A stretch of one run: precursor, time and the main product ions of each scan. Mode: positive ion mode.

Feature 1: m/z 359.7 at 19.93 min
strong (>30%): 144.4 244.7 282.8 324.7 342.1
medium (5-30%): 126.7 146.9 210.9 323.9 359.9

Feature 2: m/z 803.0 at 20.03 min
strong (>30%): 412.1 413.0 519.0 519.7 550.9 726.3 770.3
medium (5-30%): 599.1 744.7 803.0

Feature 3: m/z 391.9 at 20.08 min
strong (>30%): 148.9 166.6 260.4 278.6
medium (5-30%): 259.5
weak (<5%): 112.6

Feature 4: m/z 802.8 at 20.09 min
strong (>30%): 654.3 690.0 700.7 721.0 802.9
medium (5-30%): 308.5 376.0 645.8 739.0 801.1

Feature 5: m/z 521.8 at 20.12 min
strong (>30%): 409.7
medium (5-30%): 297.8 300.7 312.6 365.6 395.0 395.7 440.0 488.7 505.0

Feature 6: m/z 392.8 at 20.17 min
strong (>30%): 148.8 149.9 166.6 261.4 278.7 279.7
medium (5-30%): 167.7 258.3 259.8 260.5

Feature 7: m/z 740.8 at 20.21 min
strong (>30%): 568.0 669.8 740.4
medium (5-30%): 380.2 510.1 532.2 548.8 581.8 723.9 735.1

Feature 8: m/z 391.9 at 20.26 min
strong (>30%): 148.8 166.7 260.3 278.6
medium (5-30%): 112.4 259.3
weak (<5%): 279.6

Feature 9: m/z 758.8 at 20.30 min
strong (>30%): 298.5 428.8 502.7 503.7
medium (5-30%): 280.9 299.4 312.5 358.5 429.8 740.7

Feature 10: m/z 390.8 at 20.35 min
strong (>30%): 148.9 166.7 260.3 278.6
medium (5-30%): 162.9
weak (<5%): 166.0

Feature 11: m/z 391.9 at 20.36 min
strong (>30%): 148.9 166.7 260.3 278.6
medium (5-30%): 112.7 258.9
weak (<5%): 149.9 162.8 180.6

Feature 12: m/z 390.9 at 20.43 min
strong (>30%): 148.9 166.6 278.6
medium (5-30%): 112.6 162.9 180.7 259.9 260.6

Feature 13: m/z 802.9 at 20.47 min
strong (>30%): 306.9 497.7 803.3
medium (5-30%): 334.9 413.2 558.2 655.0 786.8

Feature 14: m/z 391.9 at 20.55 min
strong (>30%): 148.9 166.6 260.3 278.6
medium (5-30%): 180.7
weak (<5%): 112.5

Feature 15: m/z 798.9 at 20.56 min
strong (>30%): 410.6 593.1 637.2 698.6 755.3
medium (5-30%): 488.9 529.7 606.0 740.2

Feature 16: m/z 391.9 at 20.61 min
strong (>30%): 148.9 260.4 278.6
medium (5-30%): 166.6
weak (<5%): 112.7 162.7 180.7 259.5

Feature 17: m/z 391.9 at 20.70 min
strong (>30%): 148.9 166.6 260.3 278.6
medium (5-30%): 112.6 162.8
weak (<5%): 180.6

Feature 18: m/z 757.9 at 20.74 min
strong (>30%): 298.4 358.5 428.6 502.7
medium (5-30%): 266.6 280.9 312.5 344.4 354.7 758.1

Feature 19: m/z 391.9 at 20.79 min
strong (>30%): 148.9 260.3 278.7
medium (5-30%): 112.5 166.6
weak (<5%): 278.0

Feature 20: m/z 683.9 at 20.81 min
strong (>30%): 358.5 428.7
medium (5-30%): 354.7 357.8 372.5 460.4 683.8
weak (<5%): 284.5 298.6 444.6

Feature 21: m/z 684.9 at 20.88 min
strong (>30%): 428.8 429.8
medium (5-30%): 354.8 358.4 359.4 405.0 460.3 666.4
weak (<5%): 355.7 372.5

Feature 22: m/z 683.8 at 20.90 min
strong (>30%): 428.8
medium (5-30%): 354.8 358.4 372.6 460.3 683.7
weak (<5%): 284.7 357.4 428.1 444.8

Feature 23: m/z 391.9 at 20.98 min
strong (>30%): 148.9 166.6 260.4 278.6
medium (5-30%): 112.5 259.6
weak (<5%): 162.8 180.7

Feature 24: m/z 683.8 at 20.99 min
strong (>30%): 358.4 428.7
medium (5-30%): 354.9 372.4 386.4 460.4
weak (<5%): 683.8

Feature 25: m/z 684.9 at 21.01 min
strong (>30%): 428.8 429.7
medium (5-30%): 354.8 358.5 359.4 372.3 666.5
weak (<5%): 357.3 373.6 460.4

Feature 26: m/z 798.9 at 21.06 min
strong (>30%): 334.4 431.0 686.9
medium (5-30%): 542.7 570.0 640.0 711.2 751.0 780.9 799.2

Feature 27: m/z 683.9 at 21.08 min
strong (>30%): 428.7
medium (5-30%): 354.8 358.4 372.5 460.3 683.8
weak (<5%): 298.5 386.4 444.6

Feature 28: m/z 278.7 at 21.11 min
strong (>30%): 148.7 166.6 204.5 278.7
medium (5-30%): 104.6 151.5 214.6 222.7 242.6 260.7

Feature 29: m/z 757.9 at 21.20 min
strong (>30%): 298.5 358.4 428.8 502.6
medium (5-30%): 281.1 297.1 312.4 372.5 414.7 757.8

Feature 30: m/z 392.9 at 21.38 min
strong (>30%): 148.9 261.2 278.6 279.6
medium (5-30%): 149.9 166.6 167.6 180.8 260.1 280.7

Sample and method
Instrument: LCQ Advantage
This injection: treatment: taurolithocholic acid (TLCA); run type: medium control
Project: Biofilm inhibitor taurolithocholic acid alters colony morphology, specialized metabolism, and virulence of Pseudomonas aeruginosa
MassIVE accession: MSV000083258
